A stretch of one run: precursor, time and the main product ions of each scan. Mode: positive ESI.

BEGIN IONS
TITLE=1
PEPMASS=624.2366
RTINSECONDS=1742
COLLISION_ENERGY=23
80.0286 51
88.9782 76
272.9624 52
295.1036 100
372.3357 58
389.9725 62
END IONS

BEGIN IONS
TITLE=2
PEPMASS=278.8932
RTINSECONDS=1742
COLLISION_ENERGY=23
57.9617 68
144.0916 100
174.0496 70
195.1361 81
END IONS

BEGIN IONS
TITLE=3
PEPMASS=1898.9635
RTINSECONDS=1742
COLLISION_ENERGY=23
253.2656 75
260.9391 72
292.9460 73
337.4745 72
671.6319 79
710.3245 89
1051.8414 100
1542.4196 99
1699.6575 100
END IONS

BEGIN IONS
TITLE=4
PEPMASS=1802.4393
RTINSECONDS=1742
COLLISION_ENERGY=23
152.0191 89
247.3385 82
262.2676 78
297.5045 85
297.7696 83
600.2722 90
732.4564 88
1396.4546 100
END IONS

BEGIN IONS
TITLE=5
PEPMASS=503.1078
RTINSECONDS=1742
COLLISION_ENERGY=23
139.8179 22
167.0558 39
185.0411 24
202.0656 38
235.9892 21
239.2347 21
281.0528 33
299.0612 100
359.0293 30
415.0367 71
503.1070 29
END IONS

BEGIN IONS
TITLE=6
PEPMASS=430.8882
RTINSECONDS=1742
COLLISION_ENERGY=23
72.9656 42
180.9618 41
196.1887 37
290.6805 41
359.0287 68
360.0302 50
361.0260 100
END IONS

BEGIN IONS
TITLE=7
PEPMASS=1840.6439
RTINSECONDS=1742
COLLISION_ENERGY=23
151.5570 92
174.9742 100
426.7878 90
697.3778 92
1284.2533 90
END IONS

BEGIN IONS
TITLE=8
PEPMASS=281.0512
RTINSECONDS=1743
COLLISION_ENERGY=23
50.8962 41
63.0876 37
118.1477 42
281.0499 100
END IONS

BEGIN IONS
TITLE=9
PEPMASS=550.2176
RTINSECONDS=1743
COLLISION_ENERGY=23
138.0704 82
231.8367 96
459.3593 99
496.7861 100
499.5684 95
END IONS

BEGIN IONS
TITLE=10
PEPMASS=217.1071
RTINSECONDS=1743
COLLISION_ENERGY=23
84.9313 23
127.0442 28
155.0701 41
187.0510 25
192.2005 32
217.1066 100
END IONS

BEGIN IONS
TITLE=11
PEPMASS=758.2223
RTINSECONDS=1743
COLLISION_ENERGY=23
149.0453 9
167.0555 11
167.8533 3
221.0845 17
225.0434 11
239.0948 23
281.0509 25
295.1039 8
299.0616 100
341.0187 10
355.0696 40
359.0285 31
415.0357 33
428.2465 4
429.0887 58
475.0048 4
503.1069 48
758.2237 8
END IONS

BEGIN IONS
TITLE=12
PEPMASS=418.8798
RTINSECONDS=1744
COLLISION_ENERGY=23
76.8901 100
76.9928 96
92.9451 80
270.2038 95
274.2090 80
282.9050 95
END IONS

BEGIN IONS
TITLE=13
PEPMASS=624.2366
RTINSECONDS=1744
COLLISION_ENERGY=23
68.1409 70
85.3777 82
90.5068 78
127.4266 100
158.4028 85
162.6685 71
164.1139 72
329.8480 85
END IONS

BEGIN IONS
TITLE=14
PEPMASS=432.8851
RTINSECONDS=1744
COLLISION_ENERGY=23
61.1027 97
67.3218 98
78.2635 88
83.8360 88
87.4050 84
102.0146 90
102.5038 99
172.2850 91
210.3689 79
218.2803 81
407.3418 94
427.2362 100
END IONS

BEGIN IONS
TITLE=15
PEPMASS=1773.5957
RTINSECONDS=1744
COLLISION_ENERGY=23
196.3120 90
220.8251 100
237.5463 76
502.3808 90
END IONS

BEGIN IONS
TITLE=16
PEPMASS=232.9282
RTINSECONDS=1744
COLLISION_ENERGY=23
189.0215 100
END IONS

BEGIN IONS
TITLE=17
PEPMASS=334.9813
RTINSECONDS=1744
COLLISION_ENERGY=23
58.5022 43
58.6167 47
72.9807 42
79.8721 41
87.3183 44
89.2303 44
90.7346 38
94.3465 41
142.4101 41
205.0234 100
256.6996 43
END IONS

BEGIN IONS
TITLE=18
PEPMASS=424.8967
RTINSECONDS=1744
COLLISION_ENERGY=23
88.9823 100
89.0693 97
END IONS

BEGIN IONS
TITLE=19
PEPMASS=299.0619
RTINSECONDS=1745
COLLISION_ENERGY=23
63.0611 42
299.0616 100
END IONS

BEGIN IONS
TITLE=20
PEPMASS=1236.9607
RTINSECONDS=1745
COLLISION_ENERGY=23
343.7202 88
438.7688 100
466.8286 93
719.0299 93
END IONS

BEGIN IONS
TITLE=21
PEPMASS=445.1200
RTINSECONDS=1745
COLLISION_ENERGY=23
118.8647 46
141.9914 55
146.1711 50
195.0748 49
359.0287 100
380.9319 50
390.7007 61
414.8626 48
END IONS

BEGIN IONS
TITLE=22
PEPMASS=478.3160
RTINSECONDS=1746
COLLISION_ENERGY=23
63.0194 86
74.0577 82
138.0896 88
169.9823 91
305.3662 100
345.9579 99
END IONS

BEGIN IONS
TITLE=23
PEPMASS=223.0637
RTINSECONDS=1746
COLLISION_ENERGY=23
54.9069 11
65.6433 11
66.4632 11
69.6305 11
84.6749 13
91.1841 13
98.6480 13
110.7238 13
138.6495 11
140.4344 13
143.7330 10
157.5383 10
223.0633 100
END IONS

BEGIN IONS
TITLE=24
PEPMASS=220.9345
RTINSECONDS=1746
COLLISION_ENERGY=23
70.9110 21
88.9781 29
90.9766 100
END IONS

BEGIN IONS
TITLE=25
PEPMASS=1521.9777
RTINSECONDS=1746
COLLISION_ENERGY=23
153.9994 35
196.1257 29
200.0500 32
251.1469 32
558.3437 31
624.9545 31
730.4222 34
963.6429 47
1521.9758 100
END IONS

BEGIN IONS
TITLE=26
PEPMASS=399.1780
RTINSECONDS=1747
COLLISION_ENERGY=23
61.9381 2
69.9772 2
88.9780 2
198.9872 2
208.0221 2
382.7269 2
390.0123 2
399.1776 100
END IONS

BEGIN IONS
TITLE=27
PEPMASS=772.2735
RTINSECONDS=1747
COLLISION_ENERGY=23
134.1604 51
138.1394 46
221.0849 100
239.0949 83
262.1654 45
295.1041 57
308.2918 46
END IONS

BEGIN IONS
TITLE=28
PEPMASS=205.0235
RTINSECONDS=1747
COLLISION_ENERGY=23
88.9779 15
101.1108 8
205.0231 100
END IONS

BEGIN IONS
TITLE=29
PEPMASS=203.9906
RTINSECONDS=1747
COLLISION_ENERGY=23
61.0293 12
88.9782 19
203.9906 100
END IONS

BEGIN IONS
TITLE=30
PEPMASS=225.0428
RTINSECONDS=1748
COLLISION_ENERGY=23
58.0515 25
151.0361 22
220.7630 20
223.2307 18
225.0426 100
END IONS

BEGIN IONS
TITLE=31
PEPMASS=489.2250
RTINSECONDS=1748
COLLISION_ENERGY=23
104.9888 7
172.0459 7
268.9299 7
399.3859 8
401.7379 7
406.9272 7
417.3130 8
489.2252 100
END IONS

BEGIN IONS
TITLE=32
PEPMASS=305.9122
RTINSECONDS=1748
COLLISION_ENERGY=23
54.4307 81
56.3510 96
64.3829 100
74.8289 98
86.6214 85
123.4615 94
172.2424 87
228.6373 98
239.3393 87
245.5483 98
END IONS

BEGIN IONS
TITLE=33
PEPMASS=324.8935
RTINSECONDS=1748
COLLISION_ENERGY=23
61.9975 88
64.0698 99
87.0131 100
99.9768 93
308.8718 93
END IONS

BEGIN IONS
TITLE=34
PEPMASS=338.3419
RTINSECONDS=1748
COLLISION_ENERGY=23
76.9221 19
134.9361 17
200.1870 22
222.8955 22
338.3415 100
END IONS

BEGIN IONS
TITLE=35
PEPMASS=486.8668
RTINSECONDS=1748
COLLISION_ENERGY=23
56.4299 83
57.2120 76
61.6968 72
65.1849 75
79.1760 85
85.2353 76
94.2356 89
109.0652 86
121.6333 82
138.4453 100
151.4737 82
336.3627 98
422.3593 76
END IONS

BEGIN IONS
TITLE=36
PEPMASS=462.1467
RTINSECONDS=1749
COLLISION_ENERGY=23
89.8634 100
96.0473 83
100.0140 96
212.8399 88
430.1579 100
430.4946 94
END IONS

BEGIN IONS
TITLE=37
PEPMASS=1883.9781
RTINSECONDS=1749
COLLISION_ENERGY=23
179.4345 91
194.8672 93
290.6025 96
384.6691 98
925.3945 97
963.4384 96
1309.5059 100
END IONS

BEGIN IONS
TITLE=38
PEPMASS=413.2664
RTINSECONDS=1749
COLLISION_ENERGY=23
66.9133 17
94.9971 17
333.9255 15
371.9315 16
382.4576 13
413.2668 100
END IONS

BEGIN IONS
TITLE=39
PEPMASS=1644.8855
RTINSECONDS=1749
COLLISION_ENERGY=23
188.9780 57
202.0886 100
238.6916 58
340.6164 67
435.5144 58
519.2793 61
732.7195 59
1085.5394 65
1119.6874 58
END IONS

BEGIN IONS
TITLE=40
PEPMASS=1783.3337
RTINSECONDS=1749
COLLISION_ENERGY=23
303.3661 89
480.4354 93
620.1624 92
809.8696 97
915.4917 96
980.1140 90
1019.3091 97
1377.5237 100
END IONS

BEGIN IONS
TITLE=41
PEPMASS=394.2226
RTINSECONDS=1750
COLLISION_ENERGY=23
66.9173 70
84.0872 86
130.9147 70
209.1172 100
230.7546 65
END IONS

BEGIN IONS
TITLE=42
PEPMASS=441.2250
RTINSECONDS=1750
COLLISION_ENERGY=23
66.0761 4
83.0638 5
84.9163 5
87.8646 4
183.2013 4
255.7192 5
297.0456 4
407.6845 5
441.2245 100
END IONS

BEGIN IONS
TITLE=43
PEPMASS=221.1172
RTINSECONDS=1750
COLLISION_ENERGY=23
67.8881 7
90.9767 34
102.8852 8
221.1173 100
END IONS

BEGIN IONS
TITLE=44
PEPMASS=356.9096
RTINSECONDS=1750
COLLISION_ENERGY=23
90.9540 93
108.9425 94
225.1766 100
END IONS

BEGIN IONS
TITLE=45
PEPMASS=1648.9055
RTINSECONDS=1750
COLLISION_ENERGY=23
225.7546 73
305.5643 80
398.1905 83
401.7307 84
922.9773 100
END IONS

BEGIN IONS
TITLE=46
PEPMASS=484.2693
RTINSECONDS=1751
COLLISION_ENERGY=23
55.0472 41
56.9224 48
80.9080 44
88.9780 53
176.9537 45
236.8986 44
299.2099 42
398.6594 47
460.1271 46
484.2745 100
END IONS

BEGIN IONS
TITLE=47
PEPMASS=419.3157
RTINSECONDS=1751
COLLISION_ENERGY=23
53.1882 87
54.3293 82
54.6386 88
55.1966 82
56.2320 87
58.1391 88
79.1738 87
80.2971 96
98.2769 80
100.6801 85
102.4005 100
115.6714 98
123.4398 94
156.5142 83
157.1568 89
191.9095 88
197.5566 92
393.1864 93
END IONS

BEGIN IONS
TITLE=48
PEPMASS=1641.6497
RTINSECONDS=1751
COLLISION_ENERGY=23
193.5544 67
253.7748 81
258.4019 84
274.4004 74
277.9409 69
419.2552 80
849.0687 82
995.3563 83
1186.3125 100
1504.7246 92
END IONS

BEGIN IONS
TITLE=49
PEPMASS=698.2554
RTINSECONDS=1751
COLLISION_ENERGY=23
80.9479 46
90.9294 29
221.0850 56
225.0434 30
239.0951 82
282.2434 27
295.1037 100
301.8806 27
369.1222 86
393.0614 31
END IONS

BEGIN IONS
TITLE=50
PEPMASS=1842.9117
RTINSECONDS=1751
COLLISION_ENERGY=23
166.4615 87
225.2745 77
245.8625 87
287.3816 79
303.2417 80
492.2454 75
672.1354 80
684.5441 87
745.5054 72
976.8273 85
1180.5305 100
1574.7858 84
END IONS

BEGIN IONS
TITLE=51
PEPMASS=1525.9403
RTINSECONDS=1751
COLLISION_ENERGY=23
151.6493 90
152.1691 76
182.1297 77
257.6503 75
428.4473 91
440.8750 93
692.8972 95
1170.5369 100
1182.5703 87
END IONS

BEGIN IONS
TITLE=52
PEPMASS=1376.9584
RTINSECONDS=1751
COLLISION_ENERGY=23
156.8452 100
211.0376 84
396.3988 81
431.7458 89
508.2951 92
528.4659 100
679.6853 81
759.8098 86
1220.6254 91
END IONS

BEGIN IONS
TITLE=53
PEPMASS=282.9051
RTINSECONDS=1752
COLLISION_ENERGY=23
53.0561 77
104.9734 87
130.0060 69
131.0870 70
149.8453 78
207.8430 100
END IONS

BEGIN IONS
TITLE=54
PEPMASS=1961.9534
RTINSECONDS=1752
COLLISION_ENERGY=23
207.2840 90
240.2127 77
245.1630 90
284.1545 74
659.5936 85
714.4576 76
778.3032 85
926.6384 88
1242.0653 90
1538.2858 85
1758.4801 100
1763.8489 87
END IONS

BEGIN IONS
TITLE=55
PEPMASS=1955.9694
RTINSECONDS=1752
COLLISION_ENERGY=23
189.5877 49
202.0885 100
230.2469 62
294.7359 52
295.2040 50
375.5302 53
423.5182 58
550.1907 53
624.7242 68
734.1399 66
930.5847 56
1131.1101 54
1408.2717 59
END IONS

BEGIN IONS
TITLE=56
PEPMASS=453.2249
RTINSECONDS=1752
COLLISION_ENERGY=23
72.0352 33
78.9391 28
81.0154 33
123.8459 30
288.0827 36
453.2242 100
END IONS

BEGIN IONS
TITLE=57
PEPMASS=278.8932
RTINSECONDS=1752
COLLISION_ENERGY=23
68.0179 47
80.9480 100
168.1032 49
END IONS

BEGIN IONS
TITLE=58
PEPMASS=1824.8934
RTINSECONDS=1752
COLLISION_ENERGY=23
162.0761 80
171.8158 75
186.8341 82
189.4257 88
200.4110 75
201.0700 74
229.0741 83
235.5273 93
343.7584 84
549.2536 89
571.6541 83
831.8276 100
1075.8334 81
1215.9034 80
1393.1384 92
END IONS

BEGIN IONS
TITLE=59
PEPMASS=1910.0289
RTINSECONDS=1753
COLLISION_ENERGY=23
152.6809 84
167.4128 87
202.5561 95
233.3116 84
265.6953 79
289.9608 91
356.5502 87
877.7535 94
880.6896 95
1203.5488 92
1736.7351 100
END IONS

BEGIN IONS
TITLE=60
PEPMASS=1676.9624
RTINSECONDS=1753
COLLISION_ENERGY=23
153.9736 89
176.8560 89
187.9384 84
200.4031 85
213.9284 79
226.4038 84
253.9657 85
274.6255 99
666.2482 95
1008.6156 90
1012.5402 96
1318.4630 100
END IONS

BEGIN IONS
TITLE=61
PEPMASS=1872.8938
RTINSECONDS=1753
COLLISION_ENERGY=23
166.7525 92
181.0675 77
400.8138 91
406.8190 81
488.8446 84
520.9652 100
537.3807 88
540.6251 91
601.8159 94
1395.6805 92
1532.6913 100
END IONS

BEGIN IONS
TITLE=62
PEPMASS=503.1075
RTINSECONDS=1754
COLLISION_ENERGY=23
74.9379 15
145.9475 16
149.0453 25
167.0557 26
239.0942 23
281.0515 35
299.0622 100
341.9664 17
415.0362 70
499.0293 18
END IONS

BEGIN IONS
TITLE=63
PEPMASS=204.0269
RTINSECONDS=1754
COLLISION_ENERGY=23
133.8681 13
195.0826 13
204.0271 100
END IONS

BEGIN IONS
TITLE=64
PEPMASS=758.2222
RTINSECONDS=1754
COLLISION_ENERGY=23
149.0449 7
167.0558 11
221.0847 8
225.0427 6
239.0949 20
281.0509 28
295.1036 9
299.0617 100
341.0190 11
355.0700 44
359.0284 40
359.0545 5
369.1227 5
415.0363 38
429.0883 51
430.0912 4
503.1068 57
758.2209 8
END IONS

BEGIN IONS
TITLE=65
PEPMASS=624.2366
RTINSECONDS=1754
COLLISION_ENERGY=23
80.9559 50
89.0479 65
96.0184 49
221.0840 72
239.0948 100
295.1029 78
369.1213 98
437.0691 52
495.3057 54
540.4662 57
END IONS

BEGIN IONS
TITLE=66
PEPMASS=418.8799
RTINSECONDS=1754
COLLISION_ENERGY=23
51.0341 68
57.0633 69
83.0670 78
140.1359 74
180.0873 77
220.9356 82
350.8915 100
END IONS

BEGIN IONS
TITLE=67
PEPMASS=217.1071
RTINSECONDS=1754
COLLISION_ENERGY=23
110.9564 16
115.1136 17
141.8718 15
155.0706 27
173.0814 16
217.1061 100
END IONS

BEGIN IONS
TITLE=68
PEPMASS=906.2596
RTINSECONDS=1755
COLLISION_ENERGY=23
160.0644 90
175.9673 99
207.7668 100
343.7377 93
719.2376 96
END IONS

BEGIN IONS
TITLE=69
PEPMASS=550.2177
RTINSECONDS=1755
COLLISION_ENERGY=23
62.1074 100
63.5405 94
68.2592 81
93.6719 85
94.4809 87
99.2664 86
104.5857 86
121.0346 91
130.2375 85
185.8617 93
245.1333 97
331.4708 86
END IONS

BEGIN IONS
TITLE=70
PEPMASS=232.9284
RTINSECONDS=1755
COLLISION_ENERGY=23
60.8251 87
79.8654 100
86.5938 85
102.3135 89
116.7470 95
168.3173 84
END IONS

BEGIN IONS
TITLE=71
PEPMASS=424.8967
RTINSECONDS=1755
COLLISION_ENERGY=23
73.0033 23
118.8618 21
203.0849 100
232.2110 21
261.1743 21
300.7206 26
339.8837 22
369.9826 22
END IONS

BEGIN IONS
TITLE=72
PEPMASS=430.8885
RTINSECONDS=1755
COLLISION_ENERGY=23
51.9874 26
101.1193 30
108.1372 26
132.0895 33
359.0283 36
360.0287 44
361.0268 100
END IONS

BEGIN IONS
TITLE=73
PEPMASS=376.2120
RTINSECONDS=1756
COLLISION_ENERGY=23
67.9681 83
75.9779 80
203.0705 78
214.7590 100
321.7065 83
END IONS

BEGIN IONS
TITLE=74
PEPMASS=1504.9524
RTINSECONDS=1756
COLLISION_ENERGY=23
165.6600 78
194.8508 86
287.9164 96
326.9123 80
338.1158 89
438.5840 82
447.7772 83
686.9020 100
702.3143 84
822.4896 89
1076.1884 94
END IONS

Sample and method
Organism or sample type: Homo sapiens
Mass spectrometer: Thermo Orbitrap Exploris 240
Sample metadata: strain: HFF-hTERT fibroblasts; treatment: mock infection; time: 24 hours post infection; material: cultured fibroblast cells; infection status: Uninfected; sample source: Primary human fibroblast cells (HFF)
Study: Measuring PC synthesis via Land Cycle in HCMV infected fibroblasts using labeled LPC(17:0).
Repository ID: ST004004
